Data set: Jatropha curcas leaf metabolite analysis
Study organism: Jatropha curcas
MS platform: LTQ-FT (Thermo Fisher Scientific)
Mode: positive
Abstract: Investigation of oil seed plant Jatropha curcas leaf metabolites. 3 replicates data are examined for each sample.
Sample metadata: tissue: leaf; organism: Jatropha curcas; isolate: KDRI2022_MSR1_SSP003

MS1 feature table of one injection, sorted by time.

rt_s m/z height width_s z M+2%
417 235.178 2.8e4 53 - -
427 235.181 4.9e4 7 - -
440 235.181 4.5e4 7 1 -
443 309.998 2.2e4 9 - -
453 376.038 9.6e4 20 - -
453 235.181 4.6e4 7 - -
460 235.181 5.6e4 56 - -
460 309.999 3.2e4 7 1 34
463 380.032 3.3e4 20 1 13
463 441.019 3.0e4 15 1 -
463 376.029 2.6e4 502 - -
463 377.042 2.2e4 34 - -
465 235.181 5.8e4 86 - -
465 309.998 3.7e4 27 1 30
470 309.998 3.2e4 7 - -
493 376.038 1.0e5 31 - -
493 309.998 3.2e4 23 - -
496 235.181 4.5e4 7 - -
510 235.181 4.9e4 7 - -
510 380.032 2.1e4 10 1 -
521 380.032 2.8e4 19 - -
523 376.038 9.9e4 14 1 2
531 309.998 2.3e4 7 - -
535 376.038 8.1e4 9 - -
544 376.038 1.0e5 29 - -
546 380.032 2.8e4 28 - -
562 615.036 2.6e4 9 1 -
566 309.998 3.0e4 38 - -
568 235.181 5.8e4 110 - -
568 380.032 2.5e4 7 - -
575 309.998 3.2e4 13 1 -
575 380.032 2.5e4 13 1 -
591 380.032 2.4e4 16 - -
593 235.181 5.2e4 7 - -
603 235.181 3.8e4 7 - -
612 235.181 4.7e4 7 - -
612 309.998 3.3e4 28 - -
623 380.032 3.0e4 15 - -
630 376.038 9.4e4 67 - -
632 235.181 5.0e4 7 1 -
639 376.038 9.6e4 7 1 2
639 309.998 3.3e4 44 - -
639 380.032 2.8e4 7 1 12
650 235.181 4.8e4 9 - -
665 376.038 8.9e4 11 - -
666 380.032 2.6e4 23 1 -
670 235.181 4.5e4 7 - -
672 309.998 3.3e4 11 - -
674 376.038 9.1e4 23 - -
674 235.181 5.4e4 40 1 -
681 309.998 3.0e4 12 - -
688 380.032 2.3e4 14 - -
695 376.038 9.7e4 12 - -
695 235.181 4.4e4 7 - -
707 235.181 5.0e4 7 - -
709 380.032 2.6e4 18 - -
716 376.038 9.3e4 25 - -
716 380.032 2.6e4 7 - -
718 309.999 2.7e4 7 - -
729 380.032 2.8e4 24 1 -
750 235.181 4.8e4 7 1 -
750 380.032 2.7e4 9 1 11
750 377.042 2.1e4 12 - -
760 235.181 4.9e4 7 1 -
764 235.181 5.7e4 95 - -
764 309.998 3.7e4 56 1 32
789 376.038 9.9e4 28 1 -
796 235.181 4.9e4 7 1 -
806 308.001 3.8e4 14 - -
807 380.032 3.2e4 20 1 -
809 235.181 5.1e4 7 1 -
811 376.038 1.1e5 17 1 -
828 380.032 3.4e4 26 - -
830 376.038 1.1e5 19 1 -
830 308.001 4.0e4 26 - -
835 235.181 5.5e4 7 1 -
840 235.181 6.5e4 142 1 -
851 376.038 1.1e5 10 - -
851 308.001 3.7e4 7 - -
860 376.038 1.1e5 19 - -
860 235.181 5.8e4 7 1 1
861 308.001 3.7e4 9 1 95
870 309.999 2.9e4 8 - -
879 369.116 7.6e4 9 1 -
879 364.160 7.5e4 9 1 -
880 376.038 1.1e5 14 1 -
880 380.032 3.5e4 14 1 10
884 235.181 4.9e4 7 - -
898 309.998 3.7e4 33 1 -
899 376.038 1.0e5 12 - -
906 235.181 4.7e4 7 - -
933 309.998 4.0e4 34 - -
937 380.032 3.0e4 14 1 -
955 380.032 3.0e4 18 - -
957 377.042 2.4e4 31 - -
969 235.181 5.7e4 8 - -
971 380.032 3.1e4 14 - -
984 380.032 2.9e4 12 - -
993 376.038 1.4e5 41 1 -
993 235.181 8.0e4 7 - -
994 309.998 4.2e4 28 - -
1008 235.181 5.0e4 7 - -
1015 235.181 7.6e4 88 1 -
1015 380.032 3.8e4 10 1 -
1016 376.038 1.3e5 28 1 -
1016 308.001 4.7e4 48 1 -
1018 235.181 6.7e4 7 1 -
1031 380.032 3.8e4 7 - -
1038 309.998 4.4e4 27 - -
1038 380.032 3.4e4 13 - -
1040 376.038 1.2e5 15 1 -
1048 377.042 2.6e4 12 - -
1052 235.181 7.0e4 29 - -
1057 235.181 5.3e4 7 1 -
1058 376.038 1.1e5 13 - -
1058 235.178 3.8e4 99 1 -
1068 308.001 4.5e4 7 - -
1068 309.998 3.8e4 40 - -
1070 377.042 2.5e4 16 - -
1073 235.181 5.8e4 7 - -
1081 308.001 3.3e4 10 1 -
1088 235.181 8.0e4 30 - -
1088 380.032 4.3e4 12 - -
1088 309.998 4.0e4 16 - -
1088 397.111 4.0e4 8 1 -
1088 377.042 2.5e4 13 - -
1100 235.181 7.3e4 40 - -
1101 380.032 4.2e4 51 - -
1106 377.042 2.4e4 17 - -
1108 235.181 5.9e4 7 1 -
1111 309.998 4.1e4 36 - -
1121 377.042 2.7e4 6 - -
1124 235.181 5.7e4 7 - -
1139 309.998 4.0e4 17 - -
1144 235.181 6.5e4 7 - -
1144 308.001 4.1e4 7 1 -
1149 309.999 3.3e4 7 - -
1159 380.032 4.3e4 11 1 -
1169 235.181 6.7e4 7 - -
1176 235.181 8.7e4 55 - -
1176 308.001 5.4e4 28 1 -
1177 376.038 1.5e5 63 1 -
1177 380.032 4.2e4 20 - -
1177 376.029 3.5e4 380 - -
1181 309.998 5.0e4 57 - -
1187 308.001 4.1e4 8 - -
1187 377.042 2.3e4 8 - -
1194 379.039 2.2e4 20 - -
1200 380.032 4.2e4 23 - -
1202 235.181 7.6e4 51 - -
1205 377.042 2.6e4 26 - -
1215 235.181 6.3e4 6 - -
1222 380.032 3.9e4 11 - -
1226 235.181 6.6e4 7 1 -
1232 309.999 3.2e4 8 - -
1240 376.038 1.5e5 8 1 -
1248 235.181 6.0e4 6 - -
1249 376.038 1.4e5 13 - -
1251 380.032 3.6e4 14 - -
1264 376.038 1.3e5 8 - -
1270 235.181 9.2e4 52 1 -
1273 380.032 4.2e4 16 - -
1277 376.038 1.5e5 31 1 -
1280 376.039 1.7e5 7 1 -
1280 308.001 5.7e4 63 1 75
1280 380.032 5.3e4 25 1 -
1280 376.029 3.7e4 121 - -
1280 379.039 2.4e4 54 - -
1283 453.139 4.7e4 10 1 -
1290 235.181 7.0e4 11 - -
1300 377.042 2.4e4 26 - -
1304 235.181 7.4e4 6 1 -
1306 309.998 4.5e4 62 1 -
1306 380.032 3.7e4 10 - -
1312 235.181 6.9e4 6 1 -
1312 380.032 3.8e4 11 - -
1314 599.161 2.1e4 16 - -
1320 579.150 1.1e5 11 1 6
1320 621.143 2.3e4 16 - -
1322 309.998 4.0e4 9 - -
1328 309.998 3.0e4 6 - -
1333 376.038 1.5e5 21 1 -
1333 380.032 4.9e4 27 1 12
1335 235.181 8.6e4 66 1 -
1335 814.989 2.1e4 63 - -
1357 309.998 3.2e4 10 - -
1359 235.181 9.0e4 6 - -
1368 235.181 7.9e4 6 - -
1368 380.032 4.4e4 30 - -
1368 309.998 4.0e4 6 1 -
1368 377.042 2.6e4 18 - -
1375 235.181 7.5e4 6 1 -
1378 235.181 9.1e4 47 - -
1381 309.998 4.7e4 49 1 35
1383 376.038 1.7e5 26 - -
1383 380.032 5.0e4 25 - -
1383 376.029 3.7e4 86 - -
1383 449.108 2.7e4 17 1 -
1384 309.998 3.6e4 7 1 46
1390 235.181 8.7e4 17 - -
